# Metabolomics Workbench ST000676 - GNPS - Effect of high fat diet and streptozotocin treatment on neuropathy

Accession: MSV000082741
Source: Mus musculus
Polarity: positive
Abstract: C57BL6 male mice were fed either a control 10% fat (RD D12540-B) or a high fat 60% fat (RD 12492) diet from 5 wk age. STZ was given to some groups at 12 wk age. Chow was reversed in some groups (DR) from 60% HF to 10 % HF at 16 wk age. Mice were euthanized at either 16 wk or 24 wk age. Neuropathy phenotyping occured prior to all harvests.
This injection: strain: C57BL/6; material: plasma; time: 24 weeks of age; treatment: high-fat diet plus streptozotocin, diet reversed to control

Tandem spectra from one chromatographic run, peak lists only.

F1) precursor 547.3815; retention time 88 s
strong (>30%): 184.073
medium (5-30%): 529.349 185.076 104.108

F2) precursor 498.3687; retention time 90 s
strong (>30%): 480.336 186.077 185.076 184.073
medium (5-30%): 104.107
weak (<5%): 124.999

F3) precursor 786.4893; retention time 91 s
strong (>30%): 786.491
medium (5-30%): 558.296 518.323 184.071
weak (<5%): 768.447 728.415 727.367 568.343 546.360 544.326 543.323 536.282 534.284 530.306 519.324 496.350 496.325 104.104

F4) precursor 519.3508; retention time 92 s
strong (>30%): 460.253
medium (5-30%): 459.248 314.277 146.981 104.107

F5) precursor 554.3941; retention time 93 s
strong (>30%): 496.340
medium (5-30%): 554.394 478.330 184.073

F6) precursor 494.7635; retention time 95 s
strong (>30%): 478.305 477.221 476.301 184.071 104.109
medium (5-30%): 478.248 436.163 435.160 229.003 86.098
weak (<5%): 432.193 313.289

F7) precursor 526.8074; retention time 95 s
strong (>30%): 526.807 518.318 459.257 385.276 104.108
medium (5-30%): 519.334 509.395 508.283 460.240 386.279 327.205 313.277 203.009 186.083 185.070 184.070
weak (<5%): 496.204 86.096

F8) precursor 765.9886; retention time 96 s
strong (>30%): 518.321
medium (5-30%): 765.986 459.247
weak (<5%): 519.336

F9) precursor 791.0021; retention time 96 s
strong (>30%): 791.003 568.340 518.318
medium (5-30%): 591.361 519.335 509.261 459.253

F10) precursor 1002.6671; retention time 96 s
strong (>30%): 1002.660 991.676
medium (5-30%): 992.679 518.319 496.338

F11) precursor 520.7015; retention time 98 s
strong (>30%): 502.328 461.253 184.073
medium (5-30%): 518.325 496.340 460.251 459.247 104.107
weak (<5%): 124.999

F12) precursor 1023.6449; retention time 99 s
strong (>30%): 496.338
medium (5-30%): 1020.397 1017.697 775.994 528.367 502.350
weak (<5%): 104.107

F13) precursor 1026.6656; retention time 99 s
strong (>30%): 1026.661 1013.654 518.321
medium (5-30%): 1014.650 544.336
weak (<5%): 459.246

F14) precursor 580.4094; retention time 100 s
strong (>30%): 522.357
medium (5-30%): 580.405 184.072
weak (<5%): 504.346

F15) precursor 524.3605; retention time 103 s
strong (>30%): 524.362
medium (5-30%): 506.353 186.077 185.076 184.073
weak (<5%): 522.695 341.296 124.999 105.110 104.107

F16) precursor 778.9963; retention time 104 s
strong (>30%): 778.998 544.339 518.323
medium (5-30%): 485.264 459.249
weak (<5%): 519.323

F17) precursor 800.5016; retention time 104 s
strong (>30%): 800.495 522.354
medium (5-30%): 697.179 561.314 560.321 546.348 545.347 545.331 544.340 535.310 534.299 534.277 519.331 518.334 496.340
weak (<5%): 637.183 616.189 544.371

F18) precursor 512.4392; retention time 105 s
strong (>30%): 495.386 327.202
medium (5-30%): 184.073 177.111 133.085 89.060

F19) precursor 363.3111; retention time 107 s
strong (>30%): 281.181 195.125
medium (5-30%): 345.219 328.257 328.237 322.210 285.161 133.091 89.058
weak (<5%): 133.104

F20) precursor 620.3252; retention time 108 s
strong (>30%): 620.327
medium (5-30%): 560.307 504.278
weak (<5%): 522.366 501.229 457.206 445.204 441.215 321.208 296.059 184.073 162.946 104.107

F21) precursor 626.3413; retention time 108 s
strong (>30%): 626.342 544.339 485.261
medium (5-30%): 566.316 463.221
weak (<5%): 104.107

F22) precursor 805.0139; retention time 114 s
strong (>30%): 805.015 544.340
medium (5-30%): 532.338 518.323 485.263

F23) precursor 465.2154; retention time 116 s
strong (>30%): 465.219 331.146 235.148
medium (5-30%): 313.133 299.126 281.110 259.013 237.163 223.148 220.123 197.071 119.085
weak (<5%): 225.064 213.052

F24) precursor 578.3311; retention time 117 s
strong (>30%): 578.336
medium (5-30%): 520.341 457.204 435.169 88.112
weak (<5%): 561.278 519.306 518.304 518.258 502.322 491.226 300.285 279.158 184.074

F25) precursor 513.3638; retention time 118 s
strong (>30%): 513.367 457.152
medium (5-30%): 184.072
weak (<5%): 495.353

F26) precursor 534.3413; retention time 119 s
strong (>30%): 534.344
medium (5-30%): 517.259 475.271 474.268
weak (<5%): 329.296 328.294 146.981 119.085 104.107

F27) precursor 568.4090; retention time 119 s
strong (>30%): 510.356
medium (5-30%): 568.409 492.345 184.073

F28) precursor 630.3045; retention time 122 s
strong (>30%): 532.341 531.276 527.208 119.084
medium (5-30%): 613.324 572.359 570.349 548.314 512.366 510.349 473.272 397.208 307.118 263.129 262.084 203.008 133.064 100.112

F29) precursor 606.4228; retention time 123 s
strong (>30%): 548.369
medium (5-30%): 184.072

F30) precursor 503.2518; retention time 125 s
strong (>30%): 503.258 447.192 313.120
medium (5-30%): 369.182 283.112 227.045 171.116
weak (<5%): 486.364 486.308 257.071 257.052 175.018 133.066 88.114 83.049

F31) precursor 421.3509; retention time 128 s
strong (>30%): 421.346 239.147 133.084
medium (5-30%): 404.307 404.285 403.286 386.277 312.239 294.228 293.228 257.000 256.960 224.148 132.090 131.088 107.084 89.060 81.073

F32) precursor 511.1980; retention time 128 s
strong (>30%): 511.199 455.137
medium (5-30%): 493.350 184.073
weak (<5%): 185.074 104.107

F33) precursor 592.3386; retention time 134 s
strong (>30%): 592.338
medium (5-30%): 551.431 295.195 59.062
weak (<5%): 575.481 574.413 557.445 551.235 533.292 495.085

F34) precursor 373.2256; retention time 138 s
strong (>30%): 356.288 338.280 295.194 264.240 246.230
medium (5-30%): 356.115 355.218 263.243 245.222 162.136
weak (<5%): 176.152 165.166 163.149 123.116 81.071

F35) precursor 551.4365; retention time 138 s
strong (>30%): 534.290 295.195 184.073
medium (5-30%): 533.383 185.076 120.088 119.085
weak (<5%): 549.641 237.166

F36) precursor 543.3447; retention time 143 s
strong (>30%): 543.347
medium (5-30%): 513.810 506.360 104.107
weak (<5%): 541.622 506.293 504.804 503.254 484.269 459.219 447.293 447.218 341.309 329.207 316.955 184.072 162.946 86.098

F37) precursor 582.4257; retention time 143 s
strong (>30%): 524.372
medium (5-30%): 582.426 506.362 184.073

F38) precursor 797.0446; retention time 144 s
strong (>30%): 546.355 524.371
medium (5-30%): 797.043 487.281

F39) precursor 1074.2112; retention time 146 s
strong (>30%): 1074.202
weak (<5%): 1071.725 1070.740 1069.738 812.510 551.392 550.391 547.350 546.359 525.377 524.374 184.074 104.106

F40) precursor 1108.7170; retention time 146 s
strong (>30%): 1108.712 1077.711 1050.751
medium (5-30%): 1078.740 1078.712 1049.753 627.471 547.359 546.355 525.374 524.376 104.107
weak (<5%): 1078.682 1078.206 1071.730 1070.708 1048.725 487.278

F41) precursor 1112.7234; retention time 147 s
strong (>30%): 1112.708 582.425 547.356 546.355 524.370
medium (5-30%): 1069.728
weak (<5%): 487.287

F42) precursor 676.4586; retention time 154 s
strong (>30%): 676.459 616.180
medium (5-30%): 184.072

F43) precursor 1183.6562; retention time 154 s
strong (>30%): 1183.664 547.358 546.355

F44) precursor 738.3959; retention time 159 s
strong (>30%): 637.303 102.127
medium (5-30%): 581.244 102.090
weak (<5%): 525.181

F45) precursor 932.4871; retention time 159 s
strong (>30%): 654.333 637.307
medium (5-30%): 932.484 581.244

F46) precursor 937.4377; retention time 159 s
strong (>30%): 937.444 659.289 301.141

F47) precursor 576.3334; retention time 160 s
strong (>30%): 576.337 531.273
medium (5-30%): 397.200 263.127 184.073 119.085
weak (<5%): 307.120 133.063

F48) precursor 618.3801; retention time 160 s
strong (>30%): 618.376
medium (5-30%): 531.273 88.112
weak (<5%): 559.168 119.082

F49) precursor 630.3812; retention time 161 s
strong (>30%): 630.376 531.277
medium (5-30%): 397.204 119.084 100.110
weak (<5%): 600.333 411.186 263.127 133.066

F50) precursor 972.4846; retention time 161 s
strong (>30%): 972.486 654.334 637.306
medium (5-30%): 638.311 581.245

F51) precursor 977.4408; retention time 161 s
strong (>30%): 977.441 659.289
medium (5-30%): 660.291

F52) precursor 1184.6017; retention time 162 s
strong (>30%): 1184.607 531.275
medium (5-30%): 637.306 548.302 397.202
weak (<5%): 654.334

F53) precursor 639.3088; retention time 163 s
strong (>30%): 639.314 583.250
medium (5-30%): 582.247 527.188
weak (<5%): 526.185 394.089

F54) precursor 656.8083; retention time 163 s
strong (>30%): 656.810 639.315 637.310 583.252
medium (5-30%): 654.331 640.312 582.250 581.244 527.187
weak (<5%): 584.252 525.183

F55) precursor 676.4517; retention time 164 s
strong (>30%): 676.453 616.179
medium (5-30%): 184.072

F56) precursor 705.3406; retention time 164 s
strong (>30%): 705.346
medium (5-30%): 664.315 645.304 69.045
weak (<5%): 664.269 663.332 645.388 645.346 643.310 617.192 585.186 413.275 185.078 184.073 175.140

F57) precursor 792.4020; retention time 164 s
strong (>30%): 775.390 751.255 641.318 177.091
medium (5-30%): 775.350 774.481 660.296 659.319 659.272 638.335 637.322 623.310 581.286 553.246 507.215 447.219 447.203 119.085

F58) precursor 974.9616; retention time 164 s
strong (>30%): 974.963 659.290 637.307
medium (5-30%): 654.335 638.306 581.244
weak (<5%): 966.446 660.296 639.312

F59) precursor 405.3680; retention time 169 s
strong (>30%): 405.369 59.063
weak (<5%): 388.176 387.331 387.269 323.219 301.139 253.218 103.086

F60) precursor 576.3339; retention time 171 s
strong (>30%): 576.331 531.274
medium (5-30%): 411.184 397.203 263.124 133.064 119.085
weak (<5%): 184.074

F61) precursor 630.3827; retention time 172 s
strong (>30%): 630.379 531.276
medium (5-30%): 397.203 119.085 100.111
weak (<5%): 411.185 263.126 133.066

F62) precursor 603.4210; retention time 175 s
strong (>30%): 562.241 325.273
medium (5-30%): 543.284 184.073 102.128
weak (<5%): 586.419 541.213 247.113

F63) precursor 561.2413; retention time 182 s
strong (>30%): 561.235
weak (<5%): 542.869 505.144 502.296 502.282 500.973 499.120 451.181 440.291 436.953 355.180 351.843 310.930 283.227 283.139 283.104 171.153 59.062

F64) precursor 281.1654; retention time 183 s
strong (>30%): 151.028 150.026 149.022
medium (5-30%): 281.164 207.090 206.087 205.084
weak (<5%): 122.033

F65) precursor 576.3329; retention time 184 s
strong (>30%): 576.334 531.277
medium (5-30%): 397.202 280.167 263.130 133.064 119.085
weak (<5%): 307.123 279.159

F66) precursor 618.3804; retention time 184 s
strong (>30%): 618.378
medium (5-30%): 531.276 88.112
weak (<5%): 559.169 435.167

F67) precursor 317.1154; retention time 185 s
strong (>30%): 317.114
medium (5-30%): 256.977 256.963
weak (<5%): 300.244 254.988 254.975 233.149 216.943 210.988 128.954 88.117

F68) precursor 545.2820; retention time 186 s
strong (>30%): 545.281 435.169
medium (5-30%): 379.109 229.002 183.040

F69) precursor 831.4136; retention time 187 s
strong (>30%): 831.413 553.257
medium (5-30%): 301.140

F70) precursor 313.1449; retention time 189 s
strong (>30%): 313.144 149.022 91.054
medium (5-30%): 295.242 295.209 205.086
weak (<5%): 253.156 239.076 128.037

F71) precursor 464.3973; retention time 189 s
strong (>30%): 464.392
medium (5-30%): 447.355 429.316 302.140 177.103 133.084
weak (<5%): 447.378 447.210 447.117 429.090 405.235 404.246 302.159 279.167 221.131 186.155 89.063 74.096

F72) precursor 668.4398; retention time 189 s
strong (>30%): 668.444 309.211
medium (5-30%): 622.174 608.502 608.412 384.240 324.225 323.220 302.147 301.146
weak (<5%): 651.356 651.325 608.321 607.502 329.242 310.229 310.211 59.061

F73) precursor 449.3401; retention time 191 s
strong (>30%): 449.340 367.279
medium (5-30%): 389.262 104.991 59.062
weak (<5%): 315.229

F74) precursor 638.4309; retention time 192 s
strong (>30%): 638.429
medium (5-30%): 621.316 59.062
weak (<5%): 636.412 582.281 582.248 581.256
